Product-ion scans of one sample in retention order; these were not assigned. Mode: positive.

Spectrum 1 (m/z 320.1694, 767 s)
n,mz,Abund
1,100.0478,1000
2,100.0959,46
3,102.9428,280
4,108.0854,50
5,123.0812,205
6,128.8701,279
7,130.8881,82
8,152.9000,194
9,173.8634,205
10,197.8492,130
11,202.9084,376
12,214.8546,47
13,215.8493,226
14,220.9254,71

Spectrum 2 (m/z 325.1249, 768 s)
n,mz,Abund
1,100.9271,47
2,110.0548,83
3,116.9709,355
4,121.1027,165
5,122.9415,252
6,152.0032,169
7,154.8878,237
8,182.0971,305
9,187.8780,42
10,202.9098,1000
11,223.0058,80
12,283.7836,48

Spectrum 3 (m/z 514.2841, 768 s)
n,mz,Abund
1,100.0465,1000
2,100.0894,91
3,199.9438,97
4,220.7855,67
5,271.1178,61
6,296.1389,92
7,318.8928,81
8,327.1788,218
9,329.3258,97
10,350.8288,137
11,358.8401,298
12,367.1852,294
13,409.7477,93
14,420.7200,124

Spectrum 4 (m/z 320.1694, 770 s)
n,mz,Abund
1,101.0588,364
2,134.8893,243
3,163.0017,883
4,168.8954,397
5,182.9075,454
6,184.8936,537
7,186.9124,606
8,198.8854,757
9,200.9261,219
10,202.9100,1000
11,204.9399,355
12,215.8639,435
13,230.8741,244
14,286.7920,214

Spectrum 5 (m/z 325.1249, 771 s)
n,mz,Abund
1,108.9354,125
2,112.1050,421
3,114.9607,178
4,126.8785,79
5,128.8791,185
6,134.9002,134
7,145.0957,141
8,187.0765,105
9,194.9271,143
10,202.9070,1000
11,211.8563,340
12,220.9091,259
13,232.8723,79
14,280.8990,224

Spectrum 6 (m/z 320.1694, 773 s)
n,mz,Abund
1,100.0494,985
2,100.1317,459
3,122.0198,333
4,123.0502,510
5,131.8887,420
6,132.8658,229
7,134.9637,285
8,145.0324,258
9,161.1059,199
10,184.1132,479
11,201.9319,185
12,202.9041,1000
13,213.1439,801
14,257.8368,565

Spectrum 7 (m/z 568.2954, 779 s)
n,mz,Abund
1,100.0456,1000
2,141.0503,173
3,163.8972,92
4,254.1146,101
5,256.9606,200
6,276.8722,111
7,302.1610,216
8,340.0576,98
9,395.7699,67
10,397.1452,63
11,408.8725,53
12,491.7096,70
13,509.4265,87
14,527.8182,261

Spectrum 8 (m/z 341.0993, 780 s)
n,mz,Abund
1,105.0647,459
2,113.1040,121
3,113.1207,96
4,127.8690,385
5,154.0834,48
6,184.9579,310
7,187.8712,144
8,191.0279,48
9,202.8443,306
10,202.8970,1000
11,203.1852,161
12,220.9302,41
13,251.9244,68
14,270.1126,49

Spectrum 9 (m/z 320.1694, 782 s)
n,mz,Abund
1,100.0488,1000
2,101.0577,340
3,112.8951,238
4,125.0583,495
5,139.0896,249
6,148.9085,141
7,159.8859,302
8,162.9111,107
9,182.1453,237
10,184.8966,376
11,188.0505,168
12,201.9109,224
13,202.9092,379
14,216.8676,176

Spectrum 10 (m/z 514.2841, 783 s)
n,mz,Abund
1,100.0460,1000
2,100.0888,87
3,117.0515,467
4,125.0721,175
5,133.0842,183
6,166.9996,393
7,278.1930,213
8,278.2417,90
9,302.8870,149
10,325.8027,64
11,375.7870,499
12,412.1757,341
13,444.5353,75
14,456.9842,90

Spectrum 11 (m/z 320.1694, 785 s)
n,mz,Abund
1,100.0447,1000
2,125.0615,130
3,125.0920,78
4,142.9335,76
5,162.8965,87
6,164.9074,361
7,176.9434,141
8,188.8966,164
9,208.0841,103
10,218.8768,213
11,220.9144,174
12,221.2612,82
13,244.8783,116
14,256.8257,106

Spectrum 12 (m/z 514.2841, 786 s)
n,mz,Abund
1,100.0467,1000
2,101.0033,242
3,154.8871,56
4,173.0943,187
5,188.9191,189
6,261.2766,44
7,302.3484,51
8,368.7995,152
9,370.7469,134
10,373.7723,113
11,381.7762,193
12,415.3398,50
13,474.1813,169

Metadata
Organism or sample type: Homo sapiens
Instrument: 6530 QTOF
Time: 0 h
Project: sildenafil human invitro metabolites as time
Repository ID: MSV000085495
